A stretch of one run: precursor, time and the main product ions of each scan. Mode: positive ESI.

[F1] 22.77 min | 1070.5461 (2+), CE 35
m/z  Rel. Int.
416.441  617
417.446  214
578.403  866
579.491  479
731.186  109
811.865  205
841.851  155
893.090  105
922.911  192
959.079  168
974.046  95
989.172  450
1004.072  270
1040.134  999
1500.757  159
1501.561  218
1502.627  94
1560.487  140
1561.657  336
1663.544  135
1722.496  122
1723.543  283

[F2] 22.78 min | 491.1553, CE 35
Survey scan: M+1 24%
m/z  Rel. Int.
163.033  394
181.185  258
215.117  66
257.323  144
283.135  77
294.121  62
310.974  109
315.236  71
320.010  59
324.975  528
329.249  182
367.410  91
377.748  107
414.761  135
441.265  134
444.509  103
445.508  84
447.226  70
455.260  399
473.169  999
474.102  294
482.965  149

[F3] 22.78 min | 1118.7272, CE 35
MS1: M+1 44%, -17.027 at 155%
m/z  Rel. Int.
479.314  515
660.036  247
664.089  177
664.874  123
753.295  305
890.661  999
921.352  172
968.333  123
1030.758  91
1073.628  558
1082.690  151
1089.180  602

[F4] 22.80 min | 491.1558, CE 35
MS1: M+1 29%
m/z  Rel. Int.
163.032  730
165.059  64
181.184  192
225.260  73
264.963  31
271.006  37
306.732  81
311.306  46
320.035  71
324.927  999
325.878  113
329.172  66
371.219  38
401.290  62
413.227  72
435.306  69
445.404  34
455.281  170
459.480  50
473.039  419
473.810  128
481.766  33

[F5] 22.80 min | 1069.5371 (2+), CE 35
m/z  Rel. Int.
398.497  63
416.478  511
560.534  68
578.392  999
811.438  260
841.393  133
882.571  108
907.306  140
912.330  85
922.423  68
958.488  148
973.526  59
988.396  287
1003.451  164
1039.421  672
1044.462  136
1206.259  91
1500.574  347
1560.627  466
1662.135  65
1662.756  140
1722.469  280

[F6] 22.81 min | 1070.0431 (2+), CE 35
m/z  Rel. Int.
398.533  125
416.369  563
417.407  103
578.474  999
579.520  205
811.444  230
841.455  176
922.556  138
958.345  96
973.397  117
988.573  400
1003.787  199
1039.737  834
1044.480  113
1206.374  111
1500.506  307
1501.525  153
1560.494  420
1561.684  139
1662.367  135
1722.307  240
1723.451  182

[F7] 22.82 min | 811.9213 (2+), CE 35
m/z  Rel. Int.
666.590  180
680.601  569
681.457  111
722.732  53
723.562  87
728.625  62
736.651  411
737.434  999
738.372  40
788.994  251
793.811  53
794.555  68
802.529  56
995.358  41
1066.491  58
1067.560  52
1164.526  60
1165.599  105
1166.525  165
1167.467  44
1222.518  40
1223.497  55

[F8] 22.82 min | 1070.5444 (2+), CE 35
m/z  Rel. Int.
416.393  695
417.372  274
578.476  999
579.517  512
811.786  195
812.475  225
842.145  267
892.919  235
923.223  168
958.948  301
988.883  331
1004.131  323
1039.871  511
1040.568  413
1045.578  175
1500.479  171
1501.591  251
1560.636  176
1561.556  336
1562.643  178
1663.558  195
1723.592  275

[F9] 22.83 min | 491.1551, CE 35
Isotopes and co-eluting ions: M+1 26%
m/z  Rel. Int.
145.147  68
163.026  999
181.149  296
211.179  54
212.777  30
297.095  38
306.761  148
311.162  40
320.054  50
324.120  57
325.009  869
329.214  42
373.192  32
409.182  35
430.519  29
435.109  47
437.145  103
445.338  45
455.729  168
473.148  121
473.793  56
475.057  66

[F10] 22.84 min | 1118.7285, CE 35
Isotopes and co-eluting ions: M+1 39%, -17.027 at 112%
m/z  Rel. Int.
773.113  342
779.152  157
920.313  265
1037.501  891
1046.780  999
1085.971  166

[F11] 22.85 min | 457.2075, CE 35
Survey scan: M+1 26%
m/z  Rel. Int.
149.184  32
151.079  38
165.199  113
191.154  68
193.249  25
209.246  999
421.044  69
439.032  167

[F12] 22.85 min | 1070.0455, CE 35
m/z  Rel. Int.
416.449  603
417.376  56
560.527  79
578.411  999
579.444  215
583.487  75
760.698  53
811.652  301
841.355  325
872.462  83
882.338  66
892.597  86
907.296  247
922.503  327
942.307  51
958.780  285
988.455  446
989.232  134
1003.673  343
1039.492  484
1040.109  325
1044.398  79

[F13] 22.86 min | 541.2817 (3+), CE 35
m/z  Rel. Int.
491.345  114
497.742  32
509.702  93
525.639  65
679.986  57
736.534  999
737.492  30

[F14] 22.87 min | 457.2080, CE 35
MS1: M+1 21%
m/z  Rel. Int.
149.088  33
191.143  192
209.109  999
420.945  142
438.921  534

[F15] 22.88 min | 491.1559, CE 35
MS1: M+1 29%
m/z  Rel. Int.
159.093  33
163.105  999
166.911  27
181.115  327
219.078  31
238.968  26
257.312  42
278.969  37
281.160  26
306.096  28
307.196  40
319.229  67
324.349  176
325.093  836
325.992  59
329.270  48
363.950  47
431.160  30
437.228  28
472.266  55
473.157  365
474.129  24

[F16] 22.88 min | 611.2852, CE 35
m/z  Rel. Int.
195.120  175
196.207  68
197.097  52
366.226  125
367.260  90
369.207  69
370.245  80
397.202  360
398.253  711
399.237  801
436.533  69
437.359  78
438.255  116
448.228  220
449.246  650
450.233  999
523.290  62
579.170  516
587.719  84
588.334  53
593.287  236
594.424  54

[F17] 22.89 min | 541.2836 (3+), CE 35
m/z  Rel. Int.
491.272  104
497.665  26
509.610  82
525.687  55
680.039  42
736.521  999

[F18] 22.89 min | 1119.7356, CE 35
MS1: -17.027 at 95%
m/z  Rel. Int.
414.099  24
517.188  66
556.538  123
665.115  92
791.568  74
796.332  56
806.486  125
807.436  159
957.523  36
987.030  47
1003.727  67
1058.226  278
1059.458  999
1060.669  123
1072.859  184
1073.506  84

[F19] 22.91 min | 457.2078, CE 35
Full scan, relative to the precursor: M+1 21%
m/z  Rel. Int.
133.108  52
191.217  370
209.164  256
377.181  22
402.987  48
420.356  25
421.006  253
438.946  999

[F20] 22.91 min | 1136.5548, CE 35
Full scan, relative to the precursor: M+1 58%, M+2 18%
m/z  Rel. Int.
458.434  57
620.302  24
944.425  24
1076.372  999
1118.465  80

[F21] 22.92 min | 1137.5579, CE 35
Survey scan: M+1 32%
m/z  Rel. Int.
458.334  34
459.347  30
1076.663  241
1077.568  999
1119.417  94

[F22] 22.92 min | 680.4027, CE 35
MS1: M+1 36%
m/z  Rel. Int.
435.267  25
507.257  28
519.332  28
591.223  49
606.301  72
620.351  999
662.379  44

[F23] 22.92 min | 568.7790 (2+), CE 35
m/z  Rel. Int.
298.880  164
343.230  170
423.613  118
452.271  77
460.325  196
469.953  236
478.265  102
479.036  132
496.399  282
510.224  106
514.676  235
522.785  103
532.236  117
538.143  81
539.348  84
545.658  120
550.239  999
551.258  367
553.811  111
555.051  123
736.101  111
868.227  97

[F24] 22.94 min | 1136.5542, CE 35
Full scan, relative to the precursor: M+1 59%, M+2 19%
m/z  Rel. Int.
458.334  60
620.422  25
944.473  23
1076.420  999
1118.423  72

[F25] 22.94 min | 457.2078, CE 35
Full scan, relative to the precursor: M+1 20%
m/z  Rel. Int.
133.158  79
191.232  270
209.148  221
395.129  22
402.929  33
421.041  204
439.019  999

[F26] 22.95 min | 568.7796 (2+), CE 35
m/z  Rel. Int.
201.135  137
257.257  98
314.313  111
321.508  128
388.141  121
405.538  132
407.258  278
473.121  189
478.180  162
487.234  219
504.573  120
510.532  137
531.951  120
539.433  192
542.228  167
544.814  157
547.950  637
549.449  325
550.272  999
551.192  452
559.093  213
778.473  104

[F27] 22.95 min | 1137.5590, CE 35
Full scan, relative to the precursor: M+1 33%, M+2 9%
m/z  Rel. Int.
458.393  31
459.499  42
945.496  21
1076.527  360
1077.438  999
1118.495  28
1119.537  86

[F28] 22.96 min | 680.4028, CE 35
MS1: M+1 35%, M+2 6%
m/z  Rel. Int.
435.307  21
507.337  20
519.245  31
591.235  43
606.314  69
620.382  999
662.395  41

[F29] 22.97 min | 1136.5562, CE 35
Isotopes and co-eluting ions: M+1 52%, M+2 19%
m/z  Rel. Int.
429.252  23
458.459  63
620.426  31
944.271  21
1076.367  999
1118.520  110

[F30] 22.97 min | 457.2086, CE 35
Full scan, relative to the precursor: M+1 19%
m/z  Rel. Int.
149.042  126
151.048  69
165.094  102
191.113  201
193.175  60
209.212  897
294.001  23
295.190  114
309.386  24
325.130  25
335.987  48
353.185  50
377.248  35
411.673  95
416.387  32
421.143  267
429.097  35
438.362  84
438.975  999
439.678  25
448.011  65
449.123  56

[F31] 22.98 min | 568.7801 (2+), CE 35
m/z  Rel. Int.
184.002  82
300.163  232
372.827  110
375.402  88
380.876  168
382.540  205
393.387  92
407.373  90
415.388  80
429.308  113
446.458  190
496.254  151
532.293  391
534.995  176
545.230  101
548.141  265
550.256  999
551.212  195
555.129  94
644.546  157
670.486  89
749.058  91

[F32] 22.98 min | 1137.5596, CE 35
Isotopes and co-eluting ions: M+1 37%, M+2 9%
m/z  Rel. Int.
429.241  22
458.455  54
459.418  29
1059.395  26
1076.489  374
1077.445  999
1118.661  26
1119.557  94

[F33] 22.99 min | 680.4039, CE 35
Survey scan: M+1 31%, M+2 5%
m/z  Rel. Int.
435.315  25
507.217  28
519.223  33
591.209  46
606.229  78
620.357  999
662.380  44

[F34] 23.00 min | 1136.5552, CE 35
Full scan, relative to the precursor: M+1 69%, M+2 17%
m/z  Rel. Int.
458.452  51
620.427  26
1076.369  999
1118.483  88

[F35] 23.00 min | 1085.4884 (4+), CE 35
m/z  Rel. Int.
984.693  90
1005.337  79
1024.233  123
1044.269  82
1045.896  90
1048.381  156
1050.177  468
1052.883  275
1057.190  347
1318.199  77
1334.026  158
1349.055  115
1365.573  248
1371.189  247
1371.812  380
1375.908  81
1397.323  99
1398.222  80
1403.547  711
1404.551  75
1409.219  999
1911.278  77

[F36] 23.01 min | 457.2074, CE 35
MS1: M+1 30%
m/z  Rel. Int.
151.090  134
209.214  999
295.181  24
421.084  79
439.013  227

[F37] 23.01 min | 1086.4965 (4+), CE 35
m/z  Rel. Int.
1022.466  54
1041.815  66
1046.086  93
1048.416  56
1049.027  80
1050.458  121
1053.326  223
1057.380  177
1317.574  59
1319.206  65
1349.092  71
1354.610  48
1355.747  86
1360.173  67
1366.148  160
1371.617  267
1372.385  174
1397.912  75
1403.760  188
1404.688  48
1409.579  999
1410.345  250

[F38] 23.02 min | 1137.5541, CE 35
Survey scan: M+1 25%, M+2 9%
m/z  Rel. Int.
458.369  25
459.369  29
945.449  28
1076.641  160
1077.464  999
1119.505  91

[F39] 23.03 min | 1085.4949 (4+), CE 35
m/z  Rel. Int.
1024.625  87
1045.991  127
1048.480  199
1050.193  117
1052.783  289
1057.253  226
1317.356  59
1328.279  62
1333.801  85
1348.538  50
1354.164  80
1354.966  54
1356.026  57
1359.974  75
1362.303  46
1365.571  104
1369.535  58
1370.958  106
1371.754  436
1397.489  66
1403.395  350
1409.283  999

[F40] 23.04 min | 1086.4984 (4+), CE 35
m/z  Rel. Int.
1041.869  109
1045.932  177
1048.868  162
1050.583  250
1052.991  257
1053.638  138
1057.461  550
1305.446  85
1317.226  95
1322.987  93
1354.950  105
1355.820  101
1362.930  95
1366.156  258
1370.288  89
1371.431  190
1372.137  810
1400.785  96
1403.708  211
1404.565  127
1409.376  999
1410.020  958

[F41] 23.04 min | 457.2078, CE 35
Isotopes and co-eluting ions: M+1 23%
m/z  Rel. Int.
149.098  32
151.162  106
191.225  53
209.128  999
421.050  46
438.951  74

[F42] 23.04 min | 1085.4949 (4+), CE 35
m/z  Rel. Int.
1019.981  111
1038.162  78
1041.287  164
1045.620  92
1048.377  84
1052.692  413
1056.989  412
1332.733  87
1333.637  105
1337.456  87
1348.386  106
1356.204  79
1356.821  88
1360.209  110
1365.411  220
1371.175  569
1393.790  84
1397.353  162
1402.767  225
1403.409  135
1408.853  999
1409.585  102

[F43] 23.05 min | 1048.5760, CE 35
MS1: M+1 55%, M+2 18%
m/z  Rel. Int.
412.480  28
916.521  44
1030.499  999
1031.548  39

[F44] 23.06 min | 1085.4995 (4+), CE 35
m/z  Rel. Int.
1013.283  35
1022.129  45
1032.352  58
1041.413  61
1045.773  85
1048.120  40
1050.191  128
1052.630  103
1057.150  228
1334.077  48
1337.786  65
1348.958  42
1355.030  116
1356.391  43
1357.348  35
1360.002  75
1365.765  101
1366.682  54
1371.419  410
1403.355  183
1404.085  58
1409.359  999

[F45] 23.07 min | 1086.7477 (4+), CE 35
m/z  Rel. Int.
1013.722  77
1037.861  76
1041.897  48
1044.476  64
1046.259  114
1048.869  86
1050.453  72
1051.092  73
1053.269  301
1057.625  115
1333.768  69
1349.388  51
1355.502  113
1366.423  158
1371.448  66
1372.090  471
1376.209  54
1400.347  60
1404.021  161
1404.623  123
1409.313  216
1409.942  999

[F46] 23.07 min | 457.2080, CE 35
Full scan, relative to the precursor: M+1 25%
m/z  Rel. Int.
151.075  104
164.935  57
195.163  48
209.254  999
275.192  24
279.017  38
281.075  23
287.135  32
295.274  70
347.084  25
354.232  69
392.232  47
395.059  33
395.903  64
406.223  80
411.110  71
421.386  110
422.206  44
429.256  65
439.184  187
447.762  99
448.429  41

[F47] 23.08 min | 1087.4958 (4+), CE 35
m/z  Rel. Int.
1025.369  78
1044.665  57
1046.663  97
1049.596  65
1051.313  142
1053.131  51
1053.892  233
1057.962  247
1058.724  56
1329.250  53
1335.054  61
1355.983  79
1366.933  169
1372.191  106
1372.820  393
1373.570  74
1376.780  56
1399.229  51
1404.388  136
1405.029  102
1409.940  153
1410.618  999

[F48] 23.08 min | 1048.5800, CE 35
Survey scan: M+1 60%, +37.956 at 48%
m/z  Rel. Int.
412.472  39
430.386  26
916.521  32
1030.531  999
1031.481  49

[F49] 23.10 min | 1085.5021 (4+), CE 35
m/z  Rel. Int.
1024.362  49
1045.635  86
1048.519  165
1050.183  181
1053.064  201
1057.316  307
1283.267  60
1323.498  50
1328.706  56
1354.616  65
1356.973  62
1360.105  85
1365.576  113
1366.462  73
1371.002  90
1371.777  314
1394.391  49
1395.585  67
1397.451  59
1400.027  79
1403.359  227
1409.227  999

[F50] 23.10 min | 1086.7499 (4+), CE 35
m/z  Rel. Int.
1009.503  45
1025.320  97
1029.347  74
1042.026  59
1046.679  106
1048.698  110
1050.572  164
1053.135  133
1057.732  199
1311.759  48
1334.691  56
1349.832  51
1355.509  83
1357.117  44
1366.202  166
1367.137  56
1371.911  251
1372.619  206
1393.897  54
1403.944  236
1409.286  83
1409.962  999

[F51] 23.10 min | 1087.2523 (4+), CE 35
m/z  Rel. Int.
1042.485  75
1046.625  136
1048.996  102
1051.008  154
1053.598  404
1057.823  274
1311.998  63
1328.919  66
1338.802  63
1355.320  66
1355.962  60
1359.854  58
1360.845  65
1366.382  97
1367.095  145
1372.022  202
1372.640  276
1398.303  79
1404.119  126
1405.068  63
1410.189  999
1411.008  155

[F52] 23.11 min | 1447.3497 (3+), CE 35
m/z  Rel. Int.
1285.738  90
1293.756  93
1316.899  80
1325.953  83
1327.704  120
1337.788  118
1350.559  84
1359.553  103
1362.363  87
1365.500  191
1371.421  380
1388.238  168
1391.517  165
1392.447  147
1393.725  85
1397.330  461
1398.005  163
1399.923  261
1403.211  783
1404.062  153
1408.876  655
1409.517  999

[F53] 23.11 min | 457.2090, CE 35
m/z  Rel. Int.
149.082  75
151.024  90
163.006  47
190.961  90
193.062  28
209.262  999
317.279  32
325.108  27
346.730  26
367.318  41
381.132  32
403.911  23
420.674  168
430.790  44
438.465  31
439.333  63

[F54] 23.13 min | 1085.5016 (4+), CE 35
m/z  Rel. Int.
1031.396  62
1043.847  68
1045.734  71
1046.376  82
1048.335  99
1050.353  143
1052.769  314
1057.081  111
1286.025  71
1328.379  65
1342.746  84
1354.369  116
1355.129  70
1359.699  122
1360.514  73
1365.673  90
1366.333  64
1371.452  429
1400.126  92
1402.925  126
1403.709  60
1409.227  999

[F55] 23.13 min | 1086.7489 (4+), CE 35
m/z  Rel. Int.
1009.242  62
1029.825  69
1042.136  68
1044.432  69
1046.340  192
1048.761  76
1050.488  376
1052.968  80
1057.553  235
1325.853  65
1338.659  145
1349.706  74
1354.741  94
1355.709  112
1357.284  103
1360.308  105
1366.205  169
1372.045  656
1403.570  69
1404.271  117
1409.586  999
1410.418  298

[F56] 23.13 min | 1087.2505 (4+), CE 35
m/z  Rel. Int.
1025.132  64
1029.542  45
1041.695  44
1044.587  48
1046.485  70
1049.235  77
1050.858  153
1053.508  261
1057.794  132
1058.537  78
1318.586  43
1338.579  62
1355.768  62
1360.910  49
1366.274  95
1367.145  71
1372.302  441
1373.091  119
1398.842  77
1404.186  180
1404.994  51
1410.213  999

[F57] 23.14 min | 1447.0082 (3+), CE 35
m/z  Rel. Int.
1314.814  53
1321.969  45
1333.938  52
1342.250  54
1347.646  45
1353.265  46
1356.100  108
1359.763  95
1365.095  152
1365.703  103
1370.073  43
1371.034  139
1371.716  73
1388.079  80
1390.473  49
1391.336  92
1393.813  107
1397.146  380
1399.712  257
1403.157  458
1409.001  999
1415.091  46

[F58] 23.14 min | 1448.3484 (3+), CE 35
m/z  Rel. Int.
1335.630  50
1337.950  43
1351.504  71
1355.125  44
1357.158  60
1359.812  58
1362.150  57
1365.531  47
1366.445  63
1371.721  187
1388.387  41
1391.777  68
1393.931  56
1394.740  83
1397.596  175
1398.515  48
1399.993  76
1403.544  451
1404.298  73
1408.647  41
1409.479  999
1427.036  37

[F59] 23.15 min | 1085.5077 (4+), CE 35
m/z  Rel. Int.
1041.862  53
1046.112  67
1048.504  51
1050.259  147
1052.510  141
1053.249  68
1057.228  230
1317.594  47
1331.986  48
1338.011  52
1349.124  77
1354.635  54
1356.052  67
1359.591  73
1365.493  139
1366.384  51
1370.859  112
1371.647  362
1399.612  54
1403.263  192
1409.158  999
1410.066  61

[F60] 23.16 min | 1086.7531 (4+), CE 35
m/z  Rel. Int.
1025.879  83
1046.352  196
1048.778  148
1050.314  93
1050.993  82
1053.592  158
1057.281  138
1057.928  230
1324.550  96
1334.506  85
1349.791  99
1355.255  94
1361.111  110
1366.562  119
1371.948  421
1372.724  115
1376.149  83
1398.403  86
1403.830  161
1404.575  83
1409.738  999
1410.620  275

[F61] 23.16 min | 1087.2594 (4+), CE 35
m/z  Rel. Int.
1029.448  69
1046.510  136
1048.868  105
1049.546  79
1050.797  266
1053.509  341
1057.804  257
1058.610  83
1328.718  80
1350.095  75
1355.419  81
1356.095  69
1360.674  91
1366.021  83
1366.764  112
1372.081  280
1372.754  481
1400.949  80
1404.227  224
1404.985  86
1409.919  999
1410.594  721

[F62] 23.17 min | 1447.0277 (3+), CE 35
m/z  Rel. Int.
1316.479  48
1326.515  77
1336.221  47
1348.285  52
1355.723  54
1356.687  50
1361.801  57
1364.886  87
1365.645  52
1370.406  64
1371.291  110
1385.184  51
1393.940  98
1397.334  188
1399.565  149
1402.998  349
1403.644  155
1408.862  999
1409.608  140
1414.971  105
1426.368  49
1928.273  48

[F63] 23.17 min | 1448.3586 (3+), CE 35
m/z  Rel. Int.
1286.020  46
1299.684  53
1324.602  38
1333.979  43
1356.389  81
1360.082  40
1360.800  51
1365.912  121
1371.363  79
1372.053  116
1382.918  47
1388.329  100
1391.532  56
1394.295  115
1395.105  53
1397.427  59
1398.095  199
1400.160  149
1403.450  413
1404.174  106
1409.402  999
1427.030  43

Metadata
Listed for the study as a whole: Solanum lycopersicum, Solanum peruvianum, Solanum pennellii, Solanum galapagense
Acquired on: LTQ-FT (Thermo Fisher Scientific)
Sample: cultivar: LA0372; organism: Solanum peruvianum; tissue: fruit
Study: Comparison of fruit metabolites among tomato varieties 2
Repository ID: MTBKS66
